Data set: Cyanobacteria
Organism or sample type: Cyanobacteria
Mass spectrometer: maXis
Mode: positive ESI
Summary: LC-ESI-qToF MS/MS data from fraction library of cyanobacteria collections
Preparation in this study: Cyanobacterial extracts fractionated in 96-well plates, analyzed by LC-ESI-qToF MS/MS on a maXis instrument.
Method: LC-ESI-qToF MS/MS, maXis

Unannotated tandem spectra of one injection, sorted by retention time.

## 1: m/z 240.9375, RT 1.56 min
ABUNDANT (>33%) at m/z 162.9731; 180.9837.
LESS ABUNDANT (8-33%) at m/z 132.0201; 139.0243; 163.0029; 163.9774; 193.9731; 198.9991.
LOW ABUNDANCE (<8%) at m/z 134.9766; 143.9951; 178.9638; 179.9474; 195.1360; 196.1324.

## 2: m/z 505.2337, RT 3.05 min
ABUNDANT (>33%) at m/z 137.0724; 236.9454; 251.1592; 252.1557; 259.1656; 261.0828; 266.9886; 273.1328; 306.2133; 310.0449; 356.1758; 359.9674; 390.3427; 502.3915.

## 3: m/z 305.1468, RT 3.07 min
ABUNDANT (>33%) at m/z 181.1158; 187.1421; 197.0810; 201.1607; 217.0847; 225.1442; 229.0273; 232.1030; 241.9732; 244.9942; 253.0101; 257.7704; 303.1633; 303.2316.

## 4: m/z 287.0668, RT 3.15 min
ABUNDANT (>33%) at m/z 163.1425; 229.1925; 259.1279; 260.1317; 269.2222; 270.2282; 271.2411; 285.2736.
LESS ABUNDANT (8-33%) at m/z 75.9822; 144.0974; 147.1252; 157.1173; 173.1501; 211.1288.

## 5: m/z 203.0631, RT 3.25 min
ABUNDANT (>33%) at m/z 109.1008; 115.0876; 119.0858; 128.0656; 131.0817; 134.0187; 136.0558; 139.1123; 153.1002; 168.0535; 175.1509; 181.1235; 187.0737; 201.1605.

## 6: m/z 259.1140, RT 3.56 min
ABUNDANT (>33%) at m/z 124.0239; 129.0193; 131.0843; 133.1071; 153.1250; 178.9451; 179.9601; 180.9872; 207.1738; 219.0945; 244.8820; 257.0944; 257.1519; 257.2414.

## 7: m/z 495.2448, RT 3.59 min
ABUNDANT (>33%) at m/z 259.1643.
LESS ABUNDANT (8-33%) at m/z 257.1484; 260.1655; 261.1476.
LOW ABUNDANCE (<8%) at m/z 135.0019; 169.9809; 259.1245; 262.0140; 276.1592; 277.1693; 278.8839; 312.9237; 375.1755; 414.2694.

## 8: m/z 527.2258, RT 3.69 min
ABUNDANT (>33%) at m/z 275.1600.
LESS ABUNDANT (8-33%) at m/z 122.0353; 148.0923; 161.0526; 231.1459; 243.1404; 257.1492; 258.1613; 259.1364; 259.1662; 261.1821; 273.1454; 276.1629; 291.1593.

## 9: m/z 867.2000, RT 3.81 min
ABUNDANT (>33%) at m/z 453.1662.
LESS ABUNDANT (8-33%) at m/z 430.8632; 454.1750; 455.1639; 622.8789; 806.4371.
LOW ABUNDANCE (<8%) at m/z 207.1021; 226.9493; 370.0135; 381.1695; 456.1660; 460.0171; 538.9529; 846.7372.

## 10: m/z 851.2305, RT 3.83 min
ABUNDANT (>33%) at m/z 437.1930.
LESS ABUNDANT (8-33%) at m/z 438.1945; 439.1958.
LOW ABUNDANCE (<8%) at m/z 228.9487; 304.8941; 437.0238; 550.9319; 580.9598; 609.8911; 724.8680; 729.2568; 744.7819; 758.8197; 772.7452.

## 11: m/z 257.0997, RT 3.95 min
ABUNDANT (>33%) at m/z 125.1300; 134.9627; 137.1304; 156.9429; 165.1260; 187.2183; 195.0804; 196.2020; 213.8339; 229.2139; 236.1218; 238.8785; 239.1446; 257.0994.

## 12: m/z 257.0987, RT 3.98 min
ABUNDANT (>33%) at m/z 123.1192; 139.1134; 165.1310; 179.9607; 182.9600; 185.1244; 189.1624; 195.1331; 216.9380; 257.0981.
LESS ABUNDANT (8-33%) at m/z 95.0838; 155.1185; 168.9965; 181.9575.

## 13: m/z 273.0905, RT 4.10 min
ABUNDANT (>33%) at m/z 95.0470; 158.9581; 160.1402; 175.1100; 176.1296; 189.9153; 214.9761; 220.1061; 231.1345; 232.1365; 248.1250; 252.9089; 257.1591; 271.0778.

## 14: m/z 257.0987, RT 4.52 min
ABUNDANT (>33%) at m/z 100.9219; 119.0448; 145.0572; 157.1027; 161.0554; 167.0520; 175.1488; 178.9454; 187.1151; 189.1686; 198.9769; 214.9238; 255.1227; 257.0982.

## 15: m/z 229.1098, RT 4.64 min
ABUNDANT (>33%) at m/z 112.1229; 114.9683; 128.9538; 136.0096; 136.1210; 145.9288; 146.0798; 148.0997; 167.1033; 169.1545; 186.9550; 190.0167; 199.9799; 204.9659.

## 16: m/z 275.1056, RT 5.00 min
ABUNDANT (>33%) at m/z 116.1061; 145.1074; 159.9661; 212.1380; 215.1410; 216.1476; 230.1186; 236.9389; 236.9818; 255.2050; 262.1334; 273.1064; 273.1461; 273.2081.

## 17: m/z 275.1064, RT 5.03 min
ABUNDANT (>33%) at m/z 144.0260; 160.1197; 177.1212; 212.0192; 214.9789; 215.1391; 233.1462; 273.0924; 275.1104.
LESS ABUNDANT (8-33%) at m/z 169.0846; 181.1051; 221.1405; 222.1388; 273.0604.

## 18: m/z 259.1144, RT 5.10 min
ABUNDANT (>33%) at m/z 101.9518; 109.1012; 136.8997; 143.9781; 163.0358; 173.9601; 188.1040; 204.1337; 213.1388; 217.0429; 219.9434; 220.1028; 257.1506; 257.2660.

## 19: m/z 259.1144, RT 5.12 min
ABUNDANT (>33%) at m/z 107.0838; 130.9657; 133.9289; 145.0965; 163.1044; 175.9999; 178.9449; 181.0780; 204.1354; 227.1067; 230.0912; 237.0917; 257.1542; 257.1793.

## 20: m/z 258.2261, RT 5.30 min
ABUNDANT (>33%) at m/z 102.0644; 105.0694; 106.0814; 130.0406; 130.9818; 158.9409; 169.0974; 181.0621; 185.1277; 197.9814; 207.1737; 240.2664; 247.1227; 256.2766.

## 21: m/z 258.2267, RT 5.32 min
ABUNDANT (>33%) at m/z 130.9886; 134.9834; 145.0953; 161.0500; 161.1283; 167.0260; 175.1616; 179.1404; 179.9606; 186.1470; 201.1662; 228.0885; 229.0963; 240.2705.

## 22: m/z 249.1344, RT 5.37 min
ABUNDANT (>33%) at m/z 193.1212.
LESS ABUNDANT (8-33%) at m/z 112.0848; 113.1003; 120.9627; 137.0573; 138.0615; 141.0184; 150.0844; 157.1247; 164.9852; 186.9649; 194.1252; 203.1181; 230.1123.

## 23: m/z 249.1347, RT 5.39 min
ABUNDANT (>33%) at m/z 193.1206.
LESS ABUNDANT (8-33%) at m/z 105.0694; 109.0989; 126.9797; 135.0043; 137.0628; 145.0969; 149.0771; 176.0476; 177.0867; 177.1628; 194.1235; 207.1709; 233.1480.

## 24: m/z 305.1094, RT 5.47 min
ABUNDANT (>33%) at m/z 121.1008; 134.9835; 175.1379; 201.1570; 247.0290; 261.1902; 267.1578; 267.2124; 286.2272; 287.1589; 301.0154; 303.1899; 303.2291.
LESS ABUNDANT (8-33%) at m/z 119.0881.

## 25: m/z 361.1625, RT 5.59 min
ABUNDANT (>33%) at m/z 359.2161.
LESS ABUNDANT (8-33%) at m/z 109.0658; 139.0456; 149.0214; 156.0967; 219.1347; 226.9533; 257.0682; 262.1498; 277.0201; 291.1893; 291.9776; 318.9226; 359.2615.

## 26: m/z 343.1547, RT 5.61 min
ABUNDANT (>33%) at m/z 131.0913; 199.1397; 242.1623; 243.1273; 281.1588; 283.1686; 299.1927; 301.1766; 307.2691; 325.2147; 328.2351; 330.2469; 332.2061; 341.2112.

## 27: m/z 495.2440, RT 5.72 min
ABUNDANT (>33%) at m/z 259.1666.
LESS ABUNDANT (8-33%) at m/z 175.1086; 243.1330; 257.1489; 258.1599; 260.1683; 277.1703; 493.3304.
LOW ABUNDANCE (<8%) at m/z 178.9186; 239.1155; 283.9748; 288.9232; 423.2932; 429.0522.

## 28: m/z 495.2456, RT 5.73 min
ABUNDANT (>33%) at m/z 259.1666.
LESS ABUNDANT (8-33%) at m/z 243.1348; 257.1497; 258.1613; 260.1674; 277.1763; 423.2900; 493.3274.
LOW ABUNDANCE (<8%) at m/z 175.1094; 226.9510; 261.1441; 261.1796; 275.1556; 290.1711.

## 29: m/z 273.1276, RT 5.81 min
ABUNDANT (>33%) at m/z 111.0761; 158.9612; 171.1156; 191.1417.
LESS ABUNDANT (8-33%) at m/z 119.0865; 123.0797; 133.1007; 135.0796; 173.1306; 175.1083; 189.1225; 217.1544; 239.1803; 271.2613.

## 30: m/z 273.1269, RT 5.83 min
ABUNDANT (>33%) at m/z 135.0819; 171.1188; 172.1192; 173.1268; 175.1495; 191.1426; 201.1214; 214.1747; 215.1823; 234.1266; 241.1785; 257.1881; 271.0780; 271.1290.

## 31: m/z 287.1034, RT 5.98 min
ABUNDANT (>33%) at m/z 109.0676; 162.9164; 190.0878; 194.9774; 197.1310; 217.1519; 220.9327; 222.9132; 237.9443; 239.1644; 244.1739; 245.1839; 285.2271; 287.1057.

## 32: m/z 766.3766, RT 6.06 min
ABUNDANT (>33%) at m/z 145.0929; 158.9660; 183.1054; 205.0883; 232.9403; 247.2111; 248.2062; 270.9889; 347.2192; 359.1062; 474.2691; 543.7725; 609.0269; 619.7245.

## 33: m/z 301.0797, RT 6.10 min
ABUNDANT (>33%) at m/z 147.1255; 159.0891; 183.0760; 197.1314; 245.0780; 245.1190; 259.1651; 275.2643; 283.1873; 299.1606; 299.1910.
LESS ABUNDANT (8-33%) at m/z 151.1103; 221.0311; 258.2851.

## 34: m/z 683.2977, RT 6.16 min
ABUNDANT (>33%) at m/z 158.9662; 331.9159; 335.1250; 679.4791.
LESS ABUNDANT (8-33%) at m/z 184.1113; 270.9795; 271.1138; 301.1456; 319.9716; 405.0996; 407.2298; 424.8916; 455.8406; 680.4943.

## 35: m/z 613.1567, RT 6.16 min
ABUNDANT (>33%) at m/z 335.1242.
LESS ABUNDANT (8-33%) at m/z 301.1404; 336.1273.
LOW ABUNDANCE (<8%) at m/z 302.1432; 337.1304.

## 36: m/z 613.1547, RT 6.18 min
ABUNDANT (>33%) at m/z 335.1246.
LESS ABUNDANT (8-33%) at m/z 301.1396; 336.1272.
LOW ABUNDANCE (<8%) at m/z 302.1432; 337.1274.

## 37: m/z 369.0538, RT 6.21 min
ABUNDANT (>33%) at m/z 301.1387.
LESS ABUNDANT (8-33%) at m/z 149.0332; 161.1433; 238.9902; 257.0004; 302.1431.
LOW ABUNDANCE (<8%) at m/z 133.1012; 196.0011; 265.0208; 301.3051; 327.2047; 349.9568; 355.0638; 367.2091.

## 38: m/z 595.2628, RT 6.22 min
ABUNDANT (>33%) at m/z 317.1139.
LESS ABUNDANT (8-33%) at m/z 301.1353; 318.1165; 319.1133.
LOW ABUNDANCE (<8%) at m/z 200.0981; 302.1405; 315.1892; 320.1762; 339.2905; 509.2711; 575.4027; 577.5062; 591.4282; 592.4333.

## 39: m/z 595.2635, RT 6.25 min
ABUNDANT (>33%) at m/z 317.1148.
LESS ABUNDANT (8-33%) at m/z 301.1407; 313.2695; 318.1153; 319.1136; 320.1261.
LOW ABUNDANCE (<8%) at m/z 149.0166; 198.9853; 258.2405; 303.1463; 321.1162; 437.1941; 577.4894; 595.2590.

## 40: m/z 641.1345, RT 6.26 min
ABUNDANT (>33%) at m/z 261.0407; 279.0519; 297.0633; 363.1104; 381.1190; 639.4083.
LESS ABUNDANT (8-33%) at m/z 149.0190; 217.0523; 235.0639; 262.0464; 363.2459; 364.1116; 372.1138; 382.1206.

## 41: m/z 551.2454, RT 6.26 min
ABUNDANT (>33%) at m/z 149.0190; 271.0787; 271.1270; 273.1474; 284.0019; 301.1407; 386.0730; 465.2384.
LESS ABUNDANT (8-33%) at m/z 243.1573; 276.2325; 288.9730; 293.2473; 401.1048; 414.0881.

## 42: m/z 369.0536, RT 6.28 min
ABUNDANT (>33%) at m/z 301.1411.
LESS ABUNDANT (8-33%) at m/z 149.0193; 238.9942; 257.0034; 260.9560; 293.0293; 302.1429.
LOW ABUNDANCE (<8%) at m/z 132.0363; 157.0205; 193.0101; 221.0432; 279.1073; 311.0687; 313.0653.

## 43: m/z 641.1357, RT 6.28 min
ABUNDANT (>33%) at m/z 363.1112; 381.1198.
LESS ABUNDANT (8-33%) at m/z 217.0512; 235.0630; 253.0740; 261.0432; 271.0847; 279.0547; 280.0541; 297.0621; 315.0712; 364.1148; 382.1275; 639.4062.

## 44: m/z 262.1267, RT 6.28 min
ABUNDANT (>33%) at m/z 147.9812; 149.1017; 152.0684; 153.0765; 154.0698; 166.9801; 180.0985; 192.1321; 204.9763; 206.0044; 206.1175; 221.0609; 231.1337; 235.0685.

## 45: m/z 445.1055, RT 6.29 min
ABUNDANT (>33%) at m/z 222.0238; 278.0863; 306.1175; 316.1238.
LESS ABUNDANT (8-33%) at m/z 164.9703; 250.0544; 259.0601; 288.0938; 290.0802; 300.9952; 308.1153; 324.9730; 335.0909; 342.9866.

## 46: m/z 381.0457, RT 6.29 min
ABUNDANT (>33%) at m/z 301.1394.
LESS ABUNDANT (8-33%) at m/z 302.1442; 363.1129.
LOW ABUNDANCE (<8%) at m/z 149.0252; 173.0746; 175.0040; 199.1145; 206.9680; 207.1255; 248.9430; 261.0493; 303.1493; 323.0175; 364.0940.

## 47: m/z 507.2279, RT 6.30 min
ABUNDANT (>33%) at m/z 109.0722; 139.0693; 149.0274; 157.0854; 158.9640; 200.1015; 226.9493; 227.9523; 230.2490; 354.1510; 372.0960; 422.2160; 442.3020; 505.3379.

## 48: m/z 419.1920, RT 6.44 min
ABUNDANT (>33%) at m/z 123.0730; 135.0090; 142.0589; 173.0587; 178.8973; 203.0985; 287.1388; 302.1386; 381.1542; 388.1945; 388.6926; 400.2082; 408.7278; 417.1473.

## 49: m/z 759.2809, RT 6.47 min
ABUNDANT (>33%) at m/z 632.3298; 633.3294.
LESS ABUNDANT (8-33%) at m/z 268.0923; 274.1406; 634.3380.
LOW ABUNDANCE (<8%) at m/z 269.0991; 275.1419; 286.1022; 301.1363; 369.2128; 525.2365; 535.2758; 611.0128; 646.3447.

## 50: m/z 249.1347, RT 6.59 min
ABUNDANT (>33%) at m/z 175.1505; 189.1616; 217.1561; 247.2009.
LESS ABUNDANT (8-33%) at m/z 119.0924; 125.0609; 129.0690; 133.0997; 135.0829; 147.1133; 179.1102; 193.1203; 218.1661; 225.0784.

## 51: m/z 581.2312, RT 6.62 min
ABUNDANT (>33%) at m/z 301.1369; 303.1898.
LESS ABUNDANT (8-33%) at m/z 302.1428; 304.1964.
LOW ABUNDANCE (<8%) at m/z 172.0311; 177.0891; 258.2524; 303.1413; 305.1965; 319.1420; 319.1846; 342.1613; 488.0827; 579.3730.

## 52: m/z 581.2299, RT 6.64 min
ABUNDANT (>33%) at m/z 301.1396; 303.1905.
LESS ABUNDANT (8-33%) at m/z 302.1436.
LOW ABUNDANCE (<8%) at m/z 105.0713; 125.0585; 125.0919; 129.0711; 172.0572; 231.2242; 302.1780; 303.1444; 304.1913; 305.2014; 330.9006.

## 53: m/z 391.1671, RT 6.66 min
ABUNDANT (>33%) at m/z 95.0486; 122.0263; 207.0359; 221.1162; 283.8902; 303.1946; 315.1517; 330.7014; 347.1592; 355.0335; 359.1282; 367.2087; 389.1624; 389.2708.

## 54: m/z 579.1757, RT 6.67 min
ABUNDANT (>33%) at m/z 301.1374.
LESS ABUNDANT (8-33%) at m/z 302.1421; 303.1416; 303.1891.
LOW ABUNDANCE (<8%) at m/z 133.1010; 271.1260; 301.2115; 305.2065; 314.2058; 319.1829; 360.2279; 444.9485; 536.3405; 549.8622.

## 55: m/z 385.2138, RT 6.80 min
ABUNDANT (>33%) at m/z 109.0973; 301.1431; 315.1537; 325.0864; 325.2100; 327.2280; 353.2047; 367.2253; 369.1152; 371.2281; 383.1915; 383.2200.
LESS ABUNDANT (8-33%) at m/z 205.0772; 323.1990.

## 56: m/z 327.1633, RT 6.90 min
ABUNDANT (>33%) at m/z 95.0488; 113.0201; 123.1126; 135.0759; 183.0596; 255.2017; 279.0801; 281.0415; 281.1983; 283.1771; 286.3085; 306.2021; 311.2014; 325.2151.

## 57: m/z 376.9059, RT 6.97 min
ABUNDANT (>33%) at m/z 163.1090; 301.1405; 374.9832; 375.2464.
LESS ABUNDANT (8-33%) at m/z 119.0512; 124.9364; 126.9376; 166.1196; 190.0825; 207.0650; 254.1032; 313.2233; 325.6953; 359.2800.

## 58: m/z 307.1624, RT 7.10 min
ABUNDANT (>33%) at m/z 191.1067; 201.1642; 213.1647; 258.1884; 282.1194; 287.2258; 304.1938; 305.1535; 305.1966; 305.2524.
LESS ABUNDANT (8-33%) at m/z 107.0879; 108.0889; 149.0223; 153.0853.

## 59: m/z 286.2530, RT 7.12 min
ABUNDANT (>33%) at m/z 239.1960; 257.2093.
LESS ABUNDANT (8-33%) at m/z 121.1029; 139.1116; 140.1169; 147.0693; 157.9860; 166.1523; 175.1452; 211.2065; 240.2010; 244.1872; 259.2409; 284.3308.

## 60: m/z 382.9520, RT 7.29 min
ABUNDANT (>33%) at m/z 339.1936; 342.2367; 345.0493; 347.0485; 381.0308.
LESS ABUNDANT (8-33%) at m/z 301.1446; 303.1874; 309.1761; 323.1971; 341.2015; 346.0551; 348.0527; 349.0443; 363.1107.
